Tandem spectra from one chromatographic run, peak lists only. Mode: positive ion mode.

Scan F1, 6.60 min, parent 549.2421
# Medium (10-50%)
133.0850 135.0802 183.1488 213.0834 230.1566 241.0819 244.0950 258.1088 302.1123 337.2217 355.1325 359.1610 369.1443 373.1299 399.3226 547.2717
# Strong (>50%)
229.1542 230.1140

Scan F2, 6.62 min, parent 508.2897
# Weak (<10%)
107.0476 129.0538 133.0638 201.1127 229.1556 339.1807 341.1751 446.3452
# Medium (10-50%)
115.0747 171.1025 173.0944 191.1051 210.1194 281.1481 444.3482 445.3487
# Strong (>50%)
135.0794 209.1168

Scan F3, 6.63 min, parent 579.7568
# Weak (<10%)
127.0868 141.1016 187.1272 229.1550 266.1503 285.1275 330.1642 398.2120 429.2332
# Medium (10-50%)
169.0976 201.1252 214.1200 284.1230 312.1550 369.2081 397.2061 496.2744
# Strong (>50%)
186.1235

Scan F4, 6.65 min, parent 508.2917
# Weak (<10%)
173.0729 174.0990 201.1122 223.1490
# Medium (10-50%)
133.0668 171.0976 173.0950 191.1049 210.1176 229.1572 281.1457 282.1509 446.3552 505.3326
# Strong (>50%)
135.0800 209.1165 444.3508 445.3538

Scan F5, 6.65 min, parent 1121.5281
# Weak (<10%)
155.0802 229.1552 245.1185 506.2151 596.3278 926.4957 1104.5135 1105.5007
# Medium (10-50%)
230.1118 337.2218 338.2288 344.1779 365.2196 366.2184 595.3294 1119.4613
# Strong (>50%)
594.3258 1121.5289

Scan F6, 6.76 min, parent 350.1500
# Weak (<10%)
121.1043 133.1023 166.0535 171.1055 173.1153 296.1194 330.2055 336.1505
# Medium (10-50%)
158.0944 164.0402 172.1139 174.1270 254.1317 329.2031 345.2295 350.1503
# Strong (>50%)
163.0322 165.0476

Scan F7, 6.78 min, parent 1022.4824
# Weak (<10%)
245.1161 330.1630 596.3500 793.4144 794.4060 825.4387 926.5219
# Medium (10-50%)
284.1241 383.1904 397.2062 468.2886 496.2741 497.2793 595.3454 724.3864 924.5071 925.5109
# Strong (>50%)
1022.4808

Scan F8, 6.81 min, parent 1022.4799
# Weak (<10%)
244.1240 245.1140 284.1207 312.1604 384.1925 469.2814 567.3441
# Medium (10-50%)
369.2125 383.1996 397.2082 468.2790 496.2761 497.2786 595.3434 724.3869 924.5060 925.5041
# Strong (>50%)
1022.4825

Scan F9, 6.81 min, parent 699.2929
# Weak (<10%)
172.1092 229.1539 230.1140 244.1322 245.1083 296.1181 330.2068 336.1555 493.2415 508.2495 521.2301 536.2586 537.2577
# Medium (10-50%)
329.2014 357.1960 507.2519 535.2526
# Strong (>50%)
699.2915

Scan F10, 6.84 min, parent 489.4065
# Weak (<10%)
277.1456 369.2826 426.3392 427.3413 446.3503
# Medium (10-50%)
445.3515 489.4073
# Strong (>50%)
444.3484

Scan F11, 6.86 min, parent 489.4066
# Weak (<10%)
369.2806 426.3425 427.3420 446.3519 471.3930
# Medium (10-50%)
445.3509 489.4066
# Strong (>50%)
444.3489

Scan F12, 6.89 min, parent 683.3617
# Weak (<10%)
133.0597 213.0865 327.1896 329.1871 353.2283 354.2277 356.1886 683.3705
# Medium (10-50%)
231.1153 355.1871
# Strong (>50%)
230.1130

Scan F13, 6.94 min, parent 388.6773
# Weak (<10%)
106.0510 157.0957 158.1534 171.0145 188.1458 211.0842 223.1435 277.1578 366.1658
# Medium (10-50%)
159.0763 185.0900 188.0719 204.1031 225.1209 340.1513
# Strong (>50%)
136.0749 197.1283 203.1026

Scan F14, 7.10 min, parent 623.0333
# Weak (<10%)
125.9922 228.1351 331.9537 457.9826 559.0104
# Medium (10-50%)
229.1526 279.0916 351.9578 393.9697 413.9760 415.9737 455.9861 475.9903 477.9908 541.0172 558.0193
# Strong (>50%)
540.0059 623.0316

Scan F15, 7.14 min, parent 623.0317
# Weak (<10%)
135.0813 229.1548 478.9924
# Medium (10-50%)
173.0958 209.1161 279.0940 331.9526 351.9572 393.9665 413.9733 415.9704 455.9872 475.9915 477.9890 541.0150 558.0181
# Strong (>50%)
540.0071 623.0321

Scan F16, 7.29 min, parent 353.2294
# Weak (<10%)
119.0514 123.0807 130.0710 133.0656 147.0867 149.0608 161.1040 164.0359 165.0934 173.1013 175.1134 181.0795 209.1206 249.1089 263.1274 351.2209
# Medium (10-50%)
175.0859
# Strong (>50%)
353.2296

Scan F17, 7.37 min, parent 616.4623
# Weak (<10%)
118.0957 229.1565 305.1794
# Medium (10-50%)
133.0841 175.1334 233.1764 234.1795 242.2859 291.2175 307.1862 308.1956 309.1988 319.2253 333.1635 333.2046 349.2586 599.4313
# Strong (>50%)
117.0919

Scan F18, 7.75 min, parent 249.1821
# Medium (10-50%)
101.0623 109.0982 124.0827 133.1037 135.0775 137.0610 137.0736 163.0323 171.1157 175.0745 176.1488 203.0398 203.1454 233.1584
# Strong (>50%)
120.0793 129.0582 161.0950 179.1073

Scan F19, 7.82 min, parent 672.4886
# Medium (10-50%)
97.0625 115.0727 117.0919 140.9685 158.9785 173.1172 176.9715 211.0446 215.1356 233.1691 369.2387 377.2490 383.2310 396.2696 647.5380 648.5486
# Strong (>50%)
174.9714 395.2641

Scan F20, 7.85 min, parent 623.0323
# Weak (<10%)
155.0694 321.2424 331.9510 333.9478 351.9616 367.1369 457.9870
# Medium (10-50%)
289.9463 393.9701 413.9779 415.9696 455.9849 475.9894 477.9888 541.0067 558.0172
# Strong (>50%)
540.0059 623.0325

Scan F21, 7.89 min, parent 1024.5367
# Medium (10-50%)
245.1136 314.1834 342.1768 355.1609 373.1722 393.2220 455.2621 511.2923 540.2933 584.3264 653.3804 780.4199 781.4398
# Strong (>50%)
295.1654 392.2166 539.2846 583.3264 652.3634

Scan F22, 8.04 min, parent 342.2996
# Weak (<10%)
96.0922 107.0854 111.0465 149.0578 153.0564 163.0391 181.1259 183.1415 219.1017 325.2245
# Medium (10-50%)
125.0291 145.0313 155.9936 156.9978 210.1183 237.1117
# Strong (>50%)
124.0215 209.1175

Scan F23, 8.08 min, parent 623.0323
# Weak (<10%)
319.2213 331.9510 335.2157 413.9798 457.9834 559.0165
# Medium (10-50%)
289.9409 291.9367 321.2386 393.9695 415.9721 455.9872 475.9930 477.9896 541.0115 558.0179
# Strong (>50%)
540.0071 623.0308

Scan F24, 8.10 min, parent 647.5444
# Medium (10-50%)
140.9685 142.9803 175.9716 192.9855 195.0521 320.2279 321.2379 333.2043 337.2315 351.2118 377.2536 397.2654 647.5494
# Strong (>50%)
158.9777 174.9722 319.2234 335.2209 395.2618

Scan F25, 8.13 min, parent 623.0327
# Weak (<10%)
125.9926 289.9423 319.2253 331.9581 336.9485 351.9574 391.9774 413.9765
# Medium (10-50%)
321.2382 393.9651 415.9736 455.9876 475.9976 477.9857 541.0058 558.0158
# Strong (>50%)
540.0066 623.0304

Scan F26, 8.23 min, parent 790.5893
# Medium (10-50%)
115.0764 156.0719 157.1176 170.0619 234.1777 241.1076 244.1305 291.2168 319.2277 327.1441 333.2007 345.1581 431.1889 790.5818
# Strong (>50%)
117.0917 155.0688 175.1291 233.1743

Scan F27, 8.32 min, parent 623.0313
# Weak (<10%)
289.9416 321.2394 351.9609 353.9483 457.9873 478.9712 621.3506
# Medium (10-50%)
331.9569 393.9734 413.9771 415.9718 455.9937 475.9925 477.9879 541.0080 558.0165
# Strong (>50%)
540.0064 623.0319

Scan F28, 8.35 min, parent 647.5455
# Weak (<10%)
321.2403
# Medium (10-50%)
124.9715 142.9822 160.9765 175.9723 192.9847 237.1088 249.1774 319.2250 333.1938 335.2168 337.2330 377.2521 395.2654 396.2661 647.5458
# Strong (>50%)
158.9762 174.9715

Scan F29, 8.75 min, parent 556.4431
# Medium (10-50%)
133.0872 173.1485 207.0316 224.0624 226.0415 277.2175 285.0141 286.0070 300.0566 301.0612 301.1371 303.0144 356.0695 357.0657
# Strong (>50%)
223.0627 225.0419 299.0602 355.0698

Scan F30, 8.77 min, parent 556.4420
# Weak (<10%)
115.1102 133.0847 224.0633 226.0473 227.0425 303.0186 357.0708 373.0787
# Medium (10-50%)
173.1552 281.0514 285.0100 300.0581 301.0576 355.0735 356.0703
# Strong (>50%)
223.0618 225.0437 299.0608

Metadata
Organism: Staphylococcus aureus
Instrument: maXis
Setting: anaerobic culture
Method: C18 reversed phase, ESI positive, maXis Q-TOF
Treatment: monoculture
Strain: JE2
Medium: BHI liquid medium
Material: culture supernatant XAD16 extract
Project: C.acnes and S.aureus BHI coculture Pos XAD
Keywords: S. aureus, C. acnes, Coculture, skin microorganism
